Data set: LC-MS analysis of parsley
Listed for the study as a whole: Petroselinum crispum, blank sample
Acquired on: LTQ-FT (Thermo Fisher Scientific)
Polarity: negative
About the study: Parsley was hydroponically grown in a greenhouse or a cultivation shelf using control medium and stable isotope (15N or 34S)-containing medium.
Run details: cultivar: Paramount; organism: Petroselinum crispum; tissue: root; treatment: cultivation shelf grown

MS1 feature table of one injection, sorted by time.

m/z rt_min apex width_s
614.745 47.79 9.0e4 39
1067.333 47.79 3.9e4 39
612.651 47.84 7.8e4 49
677.026 47.84 7.4e4 49
562.956 47.88 8.1e4 39
610.571 47.88 6.5e4 21
649.295 47.88 4.9e4 49
517.721 47.96 9.8e4 39
750.211 47.96 8.6e4 42
562.077 47.96 8.0e4 42
967.425 47.96 6.4e4 37
649.011 47.96 6.2e4 40
483.724 47.96 5.1e4 37
648.946 47.96 4.5e4 28
962.260 48.02 8.4e4 37
748.651 48.02 6.7e4 34
560.327 48.02 6.0e4 36
959.684 48.02 5.5e4 28
673.233 48.02 5.2e4 33
648.867 48.02 3.1e4 34
516.978 48.09 7.2e4 17
1127.657 48.09 5.6e4 38
959.695 48.09 5.5e4 56
649.334 48.09 5.1e4 30
847.068 48.09 3.9e4 34
561.197 48.14 6.9e4 21
129.830 48.19 5.5e4 40
649.417 48.19 2.3e4 13
778.181 48.24 1.0e5 46
712.134 48.24 8.9e4 56
685.117 48.24 3.3e4 20
417.177 48.31 6.4e4 14
627.228 48.31 5.4e4 20
831.233 48.31 3.2e4 31
489.197 48.36 7.3e4 21
527.082 48.36 6.4e4 20
1314.286 48.36 6.0e4 14
815.276 48.36 4.6e4 14
577.288 48.36 3.7e4 17
403.104 48.42 3.1e4 16
1135.315 48.48 4.1e4 13
1018.221 48.48 3.7e4 24
891.287 48.48 3.5e4 17
491.213 48.53 1.0e5 21
543.171 48.53 8.3e4 13
742.149 48.53 5.3e4 24
1018.237 48.53 3.2e4 24
901.342 48.53 2.6e4 17
599.211 48.53 2.0e4 13
445.209 48.53 1.8e4 24
715.262 48.58 4.1e4 13
678.933 48.58 1.4e4 37
889.333 48.64 6.4e4 48
729.224 48.64 2.4e4 22
687.230 48.64 2.0e4 24
1078.250 48.70 1.1e5 28
398.092 48.70 6.1e4 24
1243.291 48.70 4.7e4 46
354.100 48.70 2.8e4 21
451.092 48.76 9.8e4 24
663.158 48.76 7.5e4 18
689.172 48.76 7.4e4 19
743.252 48.76 4.5e4 27
427.124 48.76 4.4e4 19
519.113 48.76 2.9e4 15
677.028 48.82 2.5e4 44
135.833 48.82 2.2e4 30
553.211 48.82 2.0e4 47
675.758 48.82 1.8e4 68
495.118 48.88 7.6e4 28
1020.224 48.88 3.4e4 32
519.215 48.88 2.9e4 92
779.077 48.88 2.6e4 16
610.571 48.88 2.0e4 95
673.106 48.95 6.4e4 21
505.264 48.95 3.9e4 17
673.230 48.95 1.9e4 33
981.269 49.03 4.6e4 17
917.269 49.03 3.9e4 21
575.197 49.03 3.3e4 56
499.242 49.11 7.4e4 18
609.146 49.11 7.1e4 176
577.213 49.11 6.5e4 22
419.193 49.11 1.4e4 61
522.165 49.17 7.3e4 21
685.212 49.17 7.1e4 22
661.271 49.17 6.9e4 21
949.385 49.17 2.7e4 22
575.273 49.17 2.4e4 26
487.182 49.25 6.2e4 17
692.142 49.32 8.3e4 44
1060.716 49.32 4.4e4 20
835.061 49.32 3.4e4 20
747.094 49.32 2.3e4 36
649.643 49.32 1.7e4 42
763.262 49.32 1.6e4 25
609.312 49.39 4.8e4 15
587.142 49.39 3.0e4 20
562.958 49.39 2.2e4 53
699.206 49.39 2.0e4 21
727.220 49.39 1.2e4 42
734.839 49.39 1.1e4 36
564.141 49.48 1.2e4 36
493.228 49.58 1.0e5 22
583.165 49.58 6.4e4 22
573.125 49.58 4.4e4 27
777.221 49.58 2.9e4 26
503.253 49.58 1.6e4 22
891.316 49.58 1.1e4 26
887.320 49.67 4.9e4 43
457.134 49.67 3.3e4 22
665.207 49.76 5.2e4 20
661.277 49.76 3.1e4 28
551.141 49.85 1.0e5 23
941.344 49.85 9.6e4 25
577.188 49.85 4.7e4 18
1133.379 49.85 3.2e4 42
895.337 49.85 2.5e4 17
908.301 49.85 1.8e4 63
607.165 49.91 9.2e4 17
865.291 49.91 6.4e4 47
613.244 49.91 1.3e4 37
1126.275 49.98 6.5e4 12
597.056 49.98 2.3e4 21
681.216 49.98 1.7e4 34
759.108 50.04 9.0e4 36
607.296 50.04 6.5e4 16
513.156 50.04 2.4e4 75
553.074 50.04 2.2e4 20
967.435 50.04 1.8e4 35
846.070 50.04 1.2e4 32
646.142 50.11 8.5e4 24
580.094 50.11 6.1e4 24
626.119 50.11 6.1e4 20
1167.244 50.11 4.6e4 25
953.315 50.11 4.2e4 29
699.184 50.11 3.7e4 40
311.056 50.11 2.8e4 16
964.839 50.11 2.5e4 47
663.029 50.11 1.8e4 16
748.215 50.11 1.5e4 41
225.061 50.11 7.7e3 36
481.229 50.18 7.7e4 20
710.306 50.18 6.1e4 16
611.256 50.18 1.9e4 28
739.191 50.18 1.7e4 16
509.224 50.25 5.1e4 20
729.237 50.25 2.7e4 16
585.182 50.32 5.6e4 20
597.180 50.32 5.4e4 28
771.212 50.32 4.7e4 15
767.186 50.32 4.4e4 20
511.183 50.32 3.6e4 24
541.160 50.32 2.4e4 24
582.250 50.38 8.5e4 27
459.186 50.38 6.2e4 16
577.286 50.38 3.4e4 70
708.289 50.38 2.7e4 23
489.198 50.38 2.7e4 23
415.197 50.38 2.2e4 19
501.180 50.38 1.3e4 23
503.249 50.38 1.0e4 32
469.228 50.44 6.4e4 12
557.237 50.44 3.6e4 16
603.243 50.44 1.4e4 19
797.301 50.44 1.4e4 19
1101.362 50.44 9.8e3 22
909.315 50.51 4.1e4 15
673.214 50.51 3.7e4 41
868.308 50.51 2.0e4 26
795.282 50.51 1.8e4 33
227.077 50.51 1.6e4 112
703.186 50.58 1.4e4 44
253.092 50.58 8.8e3 19
869.306 50.64 8.2e4 18
711.311 50.64 2.9e4 40
435.223 50.64 2.3e4 14
387.116 50.64 7.6e3 17
543.241 50.64 7.1e3 26
1015.271 50.69 6.7e4 13
949.251 50.69 4.6e4 13
879.279 50.69 2.0e4 19
299.057 50.69 1.6e4 13
501.233 50.69 1.1e4 36
626.208 50.75 4.7e4 14
621.183 50.75 4.3e4 17
1023.262 50.75 3.9e4 40
1047.336 50.75 3.8e4 10
533.144 50.75 3.7e4 14
631.194 50.75 2.9e4 17
503.118 50.75 2.3e4 22
577.216 50.75 1.6e4 29
761.230 50.80 1.1e5 21
613.250 50.80 1.1e5 21
595.167 50.80 6.5e4 17
553.248 50.80 3.6e4 22
777.254 50.80 2.0e4 17
575.195 50.80 2.0e4 40
847.068 50.80 1.2e4 37
675.268 50.86 6.9e4 18
803.237 50.86 3.2e4 30
967.427 50.86 2.6e4 34
706.196 50.86 2.4e4 38
748.649 50.86 2.2e4 28
677.025 50.86 1.7e4 92
613.698 50.86 1.3e4 25
670.079 50.86 8.7e3 34
775.173 50.93 5.5e4 19
571.166 50.93 4.5e4 18
563.140 50.93 3.5e4 184
562.076 50.93 3.1e4 32
517.720 50.93 3.1e4 66
562.956 50.93 3.0e4 47
614.742 50.93 2.4e4 87
560.327 50.93 1.9e4 148
707.199 50.93 1.9e4 19
692.296 50.98 1.0e5 15
710.306 50.98 7.9e4 41
881.818 50.98 5.3e4 15
491.214 50.98 4.8e4 19
703.317 50.98 3.7e4 15
1120.619 50.98 2.5e4 51
909.282 50.98 1.5e4 27
547.110 51.05 9.0e4 19
1020.346 51.05 4.1e4 41
593.153 51.05 4.0e4 15
954.299 51.05 3.2e4 37
977.264 51.05 2.7e4 48
964.836 51.05 2.6e4 66
614.746 51.05 2.6e4 117
1217.327 51.05 2.5e4 26
675.748 51.05 1.3e4 29
981.300 51.12 3.3e4 15
474.114 51.12 2.4e4 35
563.838 51.12 1.9e4 80
679.301 51.18 5.1e4 15
443.155 51.18 5.1e4 19
733.214 51.18 4.9e4 34
441.140 51.18 3.5e4 19
962.257 51.18 2.5e4 59
504.136 51.18 2.5e4 15
1188.329 51.18 2.0e4 27
737.200 51.18 1.6e4 27
133.846 51.18 1.4e4 27
520.344 51.18 1.3e4 29
583.166 51.24 1.1e5 19
457.135 51.24 8.7e4 23
915.277 51.24 7.4e4 15
520.130 51.24 6.0e4 19
599.198 51.24 5.2e4 23
539.177 51.24 3.5e4 15
459.151 51.24 2.8e4 19
561.199 51.24 2.2e4 33
669.390 51.24 1.5e4 37
711.175 51.31 3.7e4 15
770.282 51.31 3.1e4 31
501.234 51.37 1.4e4 23
845.213 51.44 4.3e4 24
661.272 51.44 3.2e4 28
657.242 51.44 2.8e4 19
575.271 51.44 2.8e4 28
507.081 51.44 2.5e4 24
814.300 51.44 2.4e4 28
584.265 51.44 2.3e4 19
908.295 51.44 2.0e4 54
797.303 51.44 1.6e4 24
577.122 51.53 5.9e4 24
867.294 51.53 3.4e4 20
610.150 51.53 1.3e4 124
979.308 51.63 8.4e4 14
743.219 51.63 6.9e4 20
447.225 51.63 1.4e4 42
573.179 51.63 1.1e4 18
708.290 51.71 4.6e4 47
577.213 51.71 3.8e4 21
487.255 51.71 2.6e4 31
485.237 51.71 2.3e4 20
729.199 51.71 2.1e4 31
281.139 51.71 1.9e4 30
591.266 51.71 1.3e4 15
507.208 51.71 1.1e4 21
1127.649 51.71 9.3e3 52
564.143 51.71 9.2e3 26
225.062 51.71 7.9e3 132
691.151 51.77 8.4e4 20
560.162 51.77 6.0e4 15
497.167 51.77 4.5e4 15
626.208 51.77 3.5e4 15
469.229 51.77 3.5e4 15
722.305 51.77 2.9e4 15
727.225 51.77 2.2e4 20
647.160 51.77 1.8e4 24
533.143 51.77 1.7e4 15
481.231 51.77 1.6e4 31
533.222 51.77 9.1e3 36
685.379 51.82 5.3e4 24
573.256 51.82 1.6e4 19
1047.393 51.82 1.6e4 38
919.358 51.82 1.6e4 15
750.209 51.82 1.4e4 21
483.072 51.82 8.4e3 96
610.571 51.82 7.9e3 40
692.296 51.88 3.9e4 24
693.310 51.88 2.2e4 25
431.174 51.88 1.2e4 30
967.416 51.88 1.2e4 25
535.240 51.97 8.3e4 20
879.271 51.97 5.4e4 20
694.314 51.97 3.9e4 20
883.320 51.97 3.1e4 20
509.240 51.97 2.5e4 14
397.151 51.97 1.8e4 24
244.986 51.97 7.6e3 32
537.205 51.97 7.2e3 28
615.801 52.03 9.2e3 25
735.158 52.03 9.0e3 27
393.083 52.03 8.4e3 16
901.333 52.10 9.1e4 21
557.130 52.10 9.0e4 30
855.326 52.10 5.3e4 17
579.302 52.10 4.7e4 33
623.162 52.10 2.6e4 17
665.138 52.10 1.4e4 16
938.333 52.10 9.9e3 28
1101.366 52.10 8.3e3 87
520.715 52.10 7.7e3 60
563.271 52.16 2.8e4 16
567.218 52.16 1.4e4 33
607.156 52.16 9.6e3 68
887.316 52.24 6.8e4 27
699.261 52.24 2.1e4 27
959.690 52.24 1.2e4 37
690.963 52.24 9.5e3 52
748.648 52.24 9.3e3 31
758.281 52.24 8.0e3 84
527.243 52.32 4.1e4 19
771.207 52.32 3.1e4 29
853.186 52.32 2.2e4 26
457.136 52.32 2.1e4 23
825.184 52.40 4.0e4 21
708.290 52.40 3.9e4 26
564.139 52.40 6.2e3 34
577.286 52.49 6.3e4 26
937.312 52.49 5.1e4 35
1185.386 52.49 3.8e4 21
495.186 52.49 3.3e4 21
607.208 52.49 2.5e4 34
931.374 52.49 9.2e3 53
940.347 52.49 7.4e3 36
715.187 52.58 1.0e5 17
685.379 52.58 6.5e4 25
601.212 52.58 4.0e4 22
903.343 52.58 1.8e4 64
977.392 52.58 1.3e4 38
501.231 52.58 1.1e4 17
855.325 52.67 7.1e4 20
751.290 52.67 1.1e4 43
431.175 52.67 8.8e3 33
747.092 52.67 8.5e3 33
752.312 52.67 7.7e3 33
847.229 52.76 8.2e4 40
741.235 52.76 4.0e4 19
851.312 52.76 3.3e4 22
639.250 52.76 2.9e4 22
833.246 52.76 2.3e4 22
645.182 52.76 2.2e4 22
697.241 52.76 1.8e4 28
649.304 52.76 1.5e4 17
662.269 52.76 8.3e3 33
387.118 52.76 6.6e3 57
473.166 52.83 9.3e4 22
943.308 52.83 6.8e4 17
471.150 52.83 6.5e4 22
534.145 52.83 4.1e4 17
1163.548 52.83 3.5e4 13
600.194 52.83 3.3e4 17
683.244 52.83 3.1e4 33
1117.539 52.83 2.6e4 22
517.156 52.83 2.6e4 17
599.197 52.83 2.5e4 17
677.286 52.83 2.4e4 36
223.097 52.83 1.3e4 17
679.295 52.83 1.1e4 22
489.232 52.83 1.0e4 17
1122.353 52.83 8.8e3 22
493.228 52.89 4.9e4 22
685.258 52.89 3.4e4 17
603.096 52.89 1.1e4 17
541.099 52.96 5.3e4 31
564.238 52.96 3.5e4 16
641.186 52.96 2.5e4 16
487.254 52.96 1.8e4 28
795.285 52.96 1.3e4 53
629.208 52.96 1.0e4 16
1101.353 52.96 8.0e3 49
1103.350 52.96 7.1e3 15
707.349 53.04 5.2e4 19
485.239 53.04 4.1e4 22
755.218 53.04 3.8e4 22
814.300 53.04 1.2e4 27
